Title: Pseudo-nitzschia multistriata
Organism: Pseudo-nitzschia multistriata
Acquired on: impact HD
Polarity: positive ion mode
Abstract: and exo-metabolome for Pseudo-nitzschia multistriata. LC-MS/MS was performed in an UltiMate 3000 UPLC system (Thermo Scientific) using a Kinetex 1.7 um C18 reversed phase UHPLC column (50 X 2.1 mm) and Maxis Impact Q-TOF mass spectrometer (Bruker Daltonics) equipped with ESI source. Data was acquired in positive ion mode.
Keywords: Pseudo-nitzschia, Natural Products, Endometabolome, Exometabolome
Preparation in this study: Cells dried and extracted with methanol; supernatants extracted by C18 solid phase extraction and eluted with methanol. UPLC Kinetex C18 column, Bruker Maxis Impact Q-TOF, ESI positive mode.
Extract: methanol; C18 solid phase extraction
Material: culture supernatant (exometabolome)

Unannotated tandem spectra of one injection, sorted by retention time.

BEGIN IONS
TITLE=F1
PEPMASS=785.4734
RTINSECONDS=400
122.0587 10
124.0494 15
495.2611 4
551.3259 6
552.3295 3
607.3909 6
608.3928 3
663.4548 4
705.5149 100
706.5186 40
707.5204 9
END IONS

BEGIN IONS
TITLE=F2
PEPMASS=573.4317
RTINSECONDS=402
124.0491 1
174.9986 1
189.0132 2
191.0107 1
203.0328 1
487.2215 1
571.4188 15
573.4320 100
END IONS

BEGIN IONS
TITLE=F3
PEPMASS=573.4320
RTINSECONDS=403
121.0624 1
132.1005 1
172.9797 1
174.9976 1
189.0112 2
191.0170 1
195.0759 1
571.4172 13
573.4315 100
END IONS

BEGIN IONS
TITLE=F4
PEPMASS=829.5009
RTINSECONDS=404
749.5422 100
750.5460 44
751.5493 10
END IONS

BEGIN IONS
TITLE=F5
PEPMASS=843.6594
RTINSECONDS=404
227.1781 1
255.2133 1
256.2139 1
283.2433 1
284.2479 1
749.5412 3
750.5435 1
765.5275 1
766.5255 1
843.6592 100
END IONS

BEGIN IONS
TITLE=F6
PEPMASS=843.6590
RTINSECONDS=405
227.1766 1
228.1811 1
255.2117 1
283.2459 1
284.2494 1
749.5446 3
750.5438 1
765.5309 1
843.6589 100
END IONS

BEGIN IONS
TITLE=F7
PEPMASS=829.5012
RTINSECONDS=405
749.5418 100
750.5458 42
751.5505 11
END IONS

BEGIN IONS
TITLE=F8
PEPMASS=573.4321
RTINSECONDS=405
123.0430 1
139.0423 1
174.9955 1
180.9696 1
186.9978 1
188.9924 1
189.0140 2
363.1633 1
381.3184 1
431.2744 1
570.3192 1
571.4147 12
573.4318 100
END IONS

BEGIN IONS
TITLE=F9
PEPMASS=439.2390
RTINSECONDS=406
123.0426 1
124.0522 2
142.9044 39
144.9029 2
160.9194 5
177.0603 1
209.0542 1
359.2787 3
437.2241 5
439.2393 100
END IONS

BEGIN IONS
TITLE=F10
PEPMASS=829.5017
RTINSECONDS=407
749.5424 100
750.5464 44
751.5469 10
END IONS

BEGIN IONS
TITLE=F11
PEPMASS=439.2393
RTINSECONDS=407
80.0028 2
123.0061 2
123.0432 2
124.0476 3
142.9043 48
144.9027 2
160.9177 6
163.0791 1
177.0630 1
179.0748 2
237.0875 2
359.2738 3
437.2277 6
439.2395 100
END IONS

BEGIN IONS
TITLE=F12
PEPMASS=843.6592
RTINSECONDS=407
133.0504 2
227.1800 2
309.2607 5
483.2658 5
661.4833 2
749.5405 81
750.5446 25
751.5475 5
765.5314 17
766.5327 5
841.6264 2
843.6594 100
END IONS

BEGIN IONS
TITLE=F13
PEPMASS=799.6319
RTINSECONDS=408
255.2117 1
283.2467 1
284.2495 1
617.4551 1
705.5150 6
706.5183 2
721.5010 1
722.5070 1
799.6321 100
END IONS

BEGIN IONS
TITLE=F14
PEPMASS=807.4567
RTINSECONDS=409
483.2689 1
687.5039 1
705.5174 1
706.5218 1
707.5202 2
803.6473 1
807.4564 100
END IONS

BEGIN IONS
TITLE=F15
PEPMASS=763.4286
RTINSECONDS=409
102.0865 6
133.0499 1
495.2566 1
551.3242 1
552.3269 1
573.4297 1
607.3893 2
643.4780 1
661.4869 1
662.4944 1
663.4589 1
663.4913 1
761.4102 1
763.4294 100
END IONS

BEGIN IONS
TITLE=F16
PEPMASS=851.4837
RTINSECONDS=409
89.0160 1
309.2637 2
310.2682 1
439.2385 1
483.2665 1
731.5302 1
749.5435 1
750.5465 3
751.5544 2
763.4221 1
775.5677 1
851.4838 100
END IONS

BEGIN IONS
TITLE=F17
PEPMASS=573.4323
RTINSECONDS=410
178.9561 1
180.9725 9
189.0149 1
381.3235 3
413.2661 2
415.2611 5
431.2757 14
432.2760 2
433.2828 2
454.2910 1
495.2650 1
511.2336 2
571.4168 16
573.4321 100
END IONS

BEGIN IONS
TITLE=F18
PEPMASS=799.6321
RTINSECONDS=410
227.1765 1
283.2459 1
705.5140 3
706.5219 1
721.5040 1
799.6319 100
END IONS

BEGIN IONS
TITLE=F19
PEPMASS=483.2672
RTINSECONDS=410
124.0501 1
142.9043 16
160.9182 1
403.3062 3
404.3113 1
439.2392 1
481.2546 2
483.2679 100
END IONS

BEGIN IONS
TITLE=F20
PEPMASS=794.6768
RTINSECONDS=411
85.0561 2
89.0167 3
132.1013 4
133.0505 4
177.0829 3
227.1775 100
228.1812 16
255.2119 54
256.2156 8
283.2458 64
284.2492 12
483.2684 2
794.6779 17
END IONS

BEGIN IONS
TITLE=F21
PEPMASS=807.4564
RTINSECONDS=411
133.0484 1
144.0159 2
310.2698 1
483.2679 2
484.2669 1
607.3911 1
687.4971 1
706.5247 1
707.5226 1
803.6364 1
807.4572 100
END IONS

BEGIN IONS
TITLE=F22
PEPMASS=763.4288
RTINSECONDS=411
102.0860 9
103.0892 1
133.0484 1
439.2060 1
483.2662 2
495.2653 3
551.3269 3
552.3298 1
573.4305 1
607.3967 3
608.3941 2
643.4763 2
663.4525 1
763.4300 100
END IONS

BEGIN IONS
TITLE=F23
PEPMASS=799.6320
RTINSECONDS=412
138.0583 1
227.1788 1
228.1810 1
309.2629 1
483.2641 1
705.5131 5
706.5143 1
721.5063 4
722.5070 2
799.6320 100
END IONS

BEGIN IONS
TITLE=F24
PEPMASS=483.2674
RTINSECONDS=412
124.0476 1
142.9045 15
160.9178 1
403.3057 3
404.3087 1
481.2550 1
483.2673 100
END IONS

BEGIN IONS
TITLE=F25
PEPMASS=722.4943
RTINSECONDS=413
439.1957 14
495.2612 86
496.2651 26
551.3260 100
552.3298 35
553.3325 7
607.3903 81
608.3946 33
609.3974 8
663.4545 52
664.4574 19
685.4390 23
719.3999 31
720.4059 19
END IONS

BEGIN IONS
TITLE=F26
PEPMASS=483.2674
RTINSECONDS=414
123.0443 1
124.0492 1
142.9040 15
144.9016 1
160.9179 1
403.3083 3
404.3129 1
439.2362 1
481.2599 2
483.2671 100
END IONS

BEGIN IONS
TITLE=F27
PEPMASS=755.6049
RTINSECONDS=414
283.2444 1
661.4857 1
675.5031 1
677.4806 2
678.4794 1
755.6042 100
END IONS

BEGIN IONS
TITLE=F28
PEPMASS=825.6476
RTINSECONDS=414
89.0150 1
133.0508 1
166.0680 1
177.0818 1
309.2645 2
310.2664 1
311.2696 1
483.2635 1
727.5580 1
744.5846 2
749.5420 31
750.5455 8
823.4491 1
825.6479 100
END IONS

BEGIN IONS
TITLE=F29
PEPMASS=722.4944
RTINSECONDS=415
439.1961 14
495.2607 94
496.2668 27
551.3259 100
552.3282 42
553.3342 6
607.3912 86
608.3952 32
609.3954 6
663.4554 40
664.4597 17
685.4366 23
719.4008 21
720.4032 13
END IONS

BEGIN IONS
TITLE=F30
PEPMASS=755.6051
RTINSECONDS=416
677.4818 1
755.6050 100
END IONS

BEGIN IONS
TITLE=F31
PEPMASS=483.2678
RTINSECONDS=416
122.0574 1
123.0427 1
124.0501 1
142.9047 15
144.9042 1
160.9208 1
195.0733 1
403.3080 3
481.2563 1
483.2679 100
END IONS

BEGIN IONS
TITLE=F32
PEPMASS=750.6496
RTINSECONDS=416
88.0678 3
89.0159 4
133.0504 6
177.0829 3
227.1775 100
228.1816 17
255.2118 68
256.2156 10
283.2455 94
284.2495 17
675.5063 3
750.6481 13
END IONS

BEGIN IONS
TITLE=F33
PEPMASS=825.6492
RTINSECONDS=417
89.0169 3
133.0501 6
177.0841 4
310.2658 3
483.2663 3
527.2954 2
744.5862 5
745.5918 3
749.5425 100
750.5467 23
823.4479 5
825.6484 86
END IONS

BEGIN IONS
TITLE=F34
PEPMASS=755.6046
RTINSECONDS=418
661.4894 1
675.5075 1
677.4816 1
678.4811 1
755.6049 100
END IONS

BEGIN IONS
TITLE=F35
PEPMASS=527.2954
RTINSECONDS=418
142.9044 9
160.9178 1
447.3339 2
448.3411 1
483.2669 2
484.2700 1
525.2841 1
527.2955 100
END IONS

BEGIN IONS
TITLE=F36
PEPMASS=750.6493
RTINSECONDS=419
88.0682 12
133.0508 5
177.0849 5
227.1775 100
228.1836 11
255.2123 29
256.2148 7
283.2466 34
425.3546 6
483.2683 5
573.4422 5
607.3889 6
675.5068 10
750.6504 8
END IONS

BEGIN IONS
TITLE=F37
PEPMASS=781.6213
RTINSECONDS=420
89.0158 1
122.0588 5
124.0495 1
133.0497 1
309.2628 1
310.2659 1
425.3498 1
551.3255 1
607.3912 1
663.4542 1
705.5150 14
706.5180 3
779.4191 1
781.6207 100
END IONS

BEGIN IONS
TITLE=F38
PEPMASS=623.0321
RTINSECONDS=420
331.9395 9
351.9465 9
393.9599 16
413.9685 12
415.9643 14
425.3523 17
455.9783 13
475.9871 17
477.9856 32
540.0035 79
541.0063 8
545.3999 12
558.0146 32
623.0315 100
END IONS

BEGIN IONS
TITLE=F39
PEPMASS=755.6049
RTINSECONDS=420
94.0210 3
309.2628 25
310.2696 3
425.3523 6
483.2619 4
661.4846 8
662.4885 3
675.5003 18
676.5092 6
677.4814 29
678.4869 7
752.6096 4
753.5875 6
755.6048 100
END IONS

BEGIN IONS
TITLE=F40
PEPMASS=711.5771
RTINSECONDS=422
631.4777 1
633.4532 1
711.5772 100
END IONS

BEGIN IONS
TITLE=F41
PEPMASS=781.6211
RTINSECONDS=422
118.0836 1
122.0589 7
124.0494 2
133.0494 1
310.2670 1
425.3532 1
495.2600 1
551.3256 2
607.3904 1
700.5538 1
705.5145 19
706.5207 5
779.4211 1
781.6201 100
END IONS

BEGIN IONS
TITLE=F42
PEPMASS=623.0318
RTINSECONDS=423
331.9426 11
351.9494 6
393.9608 17
413.9683 11
415.9637 12
425.3515 16
455.9794 19
475.9864 17
477.9837 40
540.0027 88
541.0065 9
545.4012 10
558.0131 30
623.0306 100
END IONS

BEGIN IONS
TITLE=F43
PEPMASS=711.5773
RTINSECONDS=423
633.4568 1
711.5772 100
END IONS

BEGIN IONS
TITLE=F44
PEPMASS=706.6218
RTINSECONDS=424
227.1777 100
228.1815 16
229.1833 2
255.2117 52
256.2136 9
283.2457 64
284.2495 13
425.3517 2
469.3814 4
706.6203 7
END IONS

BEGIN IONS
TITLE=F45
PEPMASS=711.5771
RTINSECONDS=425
469.3793 1
513.4080 1
631.4767 1
633.4536 2
634.4573 1
711.5774 100
END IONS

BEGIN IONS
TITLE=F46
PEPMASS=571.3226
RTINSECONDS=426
89.0157 1
142.9044 3
425.3517 1
451.3699 3
452.3698 1
467.3653 1
491.3630 2
527.2944 1
571.3237 100
END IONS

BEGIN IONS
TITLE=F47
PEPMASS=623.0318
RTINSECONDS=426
331.9413 8
393.9623 19
413.9682 11
415.9630 12
425.3513 8
455.9818 16
469.3789 8
475.9871 18
477.9836 32
540.0026 84
541.0057 12
545.3992 9
558.0157 29
623.0319 100
END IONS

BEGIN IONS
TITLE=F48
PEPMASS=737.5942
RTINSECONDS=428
469.3803 1
513.4082 1
661.4872 7
662.4922 1
737.5937 100
END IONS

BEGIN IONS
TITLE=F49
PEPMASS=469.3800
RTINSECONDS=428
123.0419 2
124.0497 2
270.2238 2
467.3654 45
469.3802 100
END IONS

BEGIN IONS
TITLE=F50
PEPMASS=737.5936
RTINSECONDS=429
469.3802 1
513.4089 2
514.4130 1
557.4349 1
558.4431 1
661.4901 7
662.4917 2
735.4020 1
737.5938 100
END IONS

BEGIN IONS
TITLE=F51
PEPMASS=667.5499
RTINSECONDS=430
122.0585 1
469.3808 3
496.2651 1
513.4081 1
589.4271 1
667.5502 100
END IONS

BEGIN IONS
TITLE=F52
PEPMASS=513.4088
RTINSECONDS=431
511.3935 10
513.4087 100
END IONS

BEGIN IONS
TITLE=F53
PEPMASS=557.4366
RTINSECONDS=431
555.4223 12
557.4366 100
END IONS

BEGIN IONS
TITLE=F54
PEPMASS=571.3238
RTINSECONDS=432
85.0573 1
89.0163 2
133.0502 3
142.9047 2
177.0841 1
195.0975 1
239.1266 1
451.3689 3
452.3718 1
491.3651 2
491.4297 1
569.3118 1
571.3233 100
END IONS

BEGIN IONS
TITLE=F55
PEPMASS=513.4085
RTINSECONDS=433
511.3928 15
513.4086 100
END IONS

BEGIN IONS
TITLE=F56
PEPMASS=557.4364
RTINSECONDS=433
555.4206 13
557.4363 100
END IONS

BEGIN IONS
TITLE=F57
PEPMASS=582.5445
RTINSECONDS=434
88.0314 6
106.0456 6
270.2240 9
283.2463 9
298.2571 38
299.2618 6
326.2911 100
327.2946 21
344.3020 9
354.3249 31
355.3269 9
382.3590 6
501.3193 14
503.3200 13
END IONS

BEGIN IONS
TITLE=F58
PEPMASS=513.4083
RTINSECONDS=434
511.3931 16
513.4085 100
END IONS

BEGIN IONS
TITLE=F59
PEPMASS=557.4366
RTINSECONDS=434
555.4205 14
557.4365 100
END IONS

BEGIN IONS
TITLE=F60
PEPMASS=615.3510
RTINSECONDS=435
89.0155 1
133.0502 2
142.9040 1
177.0820 1
469.3842 1
495.3967 4
496.4019 1
535.3895 1
536.3899 1
571.3251 1
599.4551 1
615.3513 100
END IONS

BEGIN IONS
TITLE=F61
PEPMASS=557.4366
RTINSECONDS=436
555.4209 15
557.4364 100
END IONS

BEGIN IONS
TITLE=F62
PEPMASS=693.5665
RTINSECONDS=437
102.0863 1
124.0495 1
513.4083 6
514.4132 2
557.4378 1
558.4389 1
617.4553 2
690.5215 1
691.5262 1
693.5661 100
END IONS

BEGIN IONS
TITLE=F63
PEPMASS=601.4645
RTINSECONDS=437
124.0499 1
255.2101 1
283.2465 2
599.4486 29
601.4652 100
END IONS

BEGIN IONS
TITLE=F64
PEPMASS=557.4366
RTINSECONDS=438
555.4212 14
557.4366 100
END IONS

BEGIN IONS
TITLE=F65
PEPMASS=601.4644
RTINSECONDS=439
124.0501 1
227.1765 4
255.2112 5
283.2460 7
284.2498 2
585.4308 1
599.4492 28
601.4643 100
END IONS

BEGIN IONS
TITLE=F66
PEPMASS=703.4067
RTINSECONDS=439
513.4088 3
514.4094 1
557.4349 1
583.4568 2
584.4580 1
703.4057 100
END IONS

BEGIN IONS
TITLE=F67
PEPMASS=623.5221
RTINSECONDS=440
475.9867 1
477.9814 1
540.0042 2
545.3474 1
547.3475 1
558.0127 1
623.5226 100
END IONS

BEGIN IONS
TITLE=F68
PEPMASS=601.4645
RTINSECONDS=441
124.0500 1
227.1776 16
228.1812 2
255.2116 16
256.2154 3
283.2455 22
284.2481 3
585.4295 1
599.4500 26
601.4636 100
END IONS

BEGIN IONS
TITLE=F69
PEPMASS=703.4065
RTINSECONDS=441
133.0506 1
513.4074 2
514.4137 1
557.4371 1
583.4506 2
584.4572 1
703.4060 100
END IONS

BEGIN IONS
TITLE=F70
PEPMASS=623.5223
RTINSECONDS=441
477.9834 1
540.0028 2
545.3469 1
558.0147 1
623.5225 100
END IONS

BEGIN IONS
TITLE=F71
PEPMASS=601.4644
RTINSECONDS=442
124.0498 1
227.1772 17
228.1818 3
255.2119 10
256.2145 1
283.2456 13
284.2484 2
599.4476 29
601.4645 100
END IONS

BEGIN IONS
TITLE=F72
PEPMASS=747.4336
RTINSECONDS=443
557.4371 2
558.4419 1
627.4774 1
659.3735 1
747.4335 100
END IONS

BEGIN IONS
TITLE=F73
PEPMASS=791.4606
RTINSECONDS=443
601.4636 1
671.5074 1
689.5141 1
690.5225 1
691.5261 1
791.4606 100
END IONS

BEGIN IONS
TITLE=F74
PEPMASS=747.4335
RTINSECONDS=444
133.0500 1
557.4365 2
558.4406 1
601.4645 1
627.4818 1
747.4332 100
END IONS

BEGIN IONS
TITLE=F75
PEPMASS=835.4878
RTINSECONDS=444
715.5326 1
734.5500 1
735.5524 1
747.4285 1
835.4877 100
END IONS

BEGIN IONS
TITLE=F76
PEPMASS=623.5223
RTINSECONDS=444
309.2630 9
331.9409 2
393.9600 3
413.9683 3
415.9637 3
455.9839 3
475.9870 4
477.9861 7
540.0043 21
541.0115 2
545.3480 4
547.3467 3
558.0140 6
623.5217 100
END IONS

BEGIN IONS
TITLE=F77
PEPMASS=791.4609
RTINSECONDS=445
601.4647 1
671.5077 1
690.5250 1
691.5273 1
791.4612 100
END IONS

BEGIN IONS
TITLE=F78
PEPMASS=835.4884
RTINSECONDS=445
715.5403 1
733.5466 1
734.5502 1
735.5552 1
747.4326 1
835.4874 100
END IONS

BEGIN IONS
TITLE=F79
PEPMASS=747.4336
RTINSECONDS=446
557.4362 1
601.4619 1
627.4797 1
628.4868 1
747.4338 100
END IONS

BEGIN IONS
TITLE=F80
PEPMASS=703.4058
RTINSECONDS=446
513.4102 1
557.4382 1
583.4516 2
584.4520 1
703.4059 100
END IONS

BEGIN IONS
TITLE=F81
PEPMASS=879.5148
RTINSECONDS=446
759.5584 1
777.5742 1
778.5788 2
779.5827 2
791.4607 1
792.4681 1
879.5151 100
END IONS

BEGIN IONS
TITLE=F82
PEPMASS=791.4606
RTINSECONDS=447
671.5079 1
690.5223 1
691.5237 1
791.4612 100
END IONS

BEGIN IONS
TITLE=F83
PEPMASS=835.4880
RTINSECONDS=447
715.5373 1
733.5465 1
734.5519 1
735.5535 1
747.4342 1
835.4878 100
END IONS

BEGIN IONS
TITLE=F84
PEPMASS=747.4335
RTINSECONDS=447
557.4362 1
627.4803 1
747.4334 100
END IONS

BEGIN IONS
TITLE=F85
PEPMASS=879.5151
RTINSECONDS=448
759.5588 1
777.5753 1
778.5799 2
779.5822 1
791.4628 1
792.4655 1
879.5150 100
END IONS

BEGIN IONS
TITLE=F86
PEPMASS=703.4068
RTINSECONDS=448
513.4090 1
557.4331 1
583.4521 2
584.4542 1
703.4066 100
END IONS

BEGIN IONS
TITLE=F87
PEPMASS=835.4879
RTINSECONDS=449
715.5383 1
733.5449 1
734.5496 2
735.5516 1
747.4363 1
835.4880 100
END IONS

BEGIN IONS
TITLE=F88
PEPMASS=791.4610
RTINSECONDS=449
671.5112 1
690.5231 1
691.5261 1
703.4091 1
791.4606 100
END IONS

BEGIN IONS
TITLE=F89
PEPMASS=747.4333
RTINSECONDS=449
557.4371 1
627.4769 1
659.3810 1
747.4332 100
END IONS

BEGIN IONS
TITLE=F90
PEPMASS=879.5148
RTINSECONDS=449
759.5676 1
778.5740 2
779.5788 1
780.5839 1
791.4586 1
792.4623 1
879.5150 100
END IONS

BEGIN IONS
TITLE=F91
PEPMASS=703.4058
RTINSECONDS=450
513.4128 1
557.4329 1
583.4540 2
584.4540 1
703.4058 100
END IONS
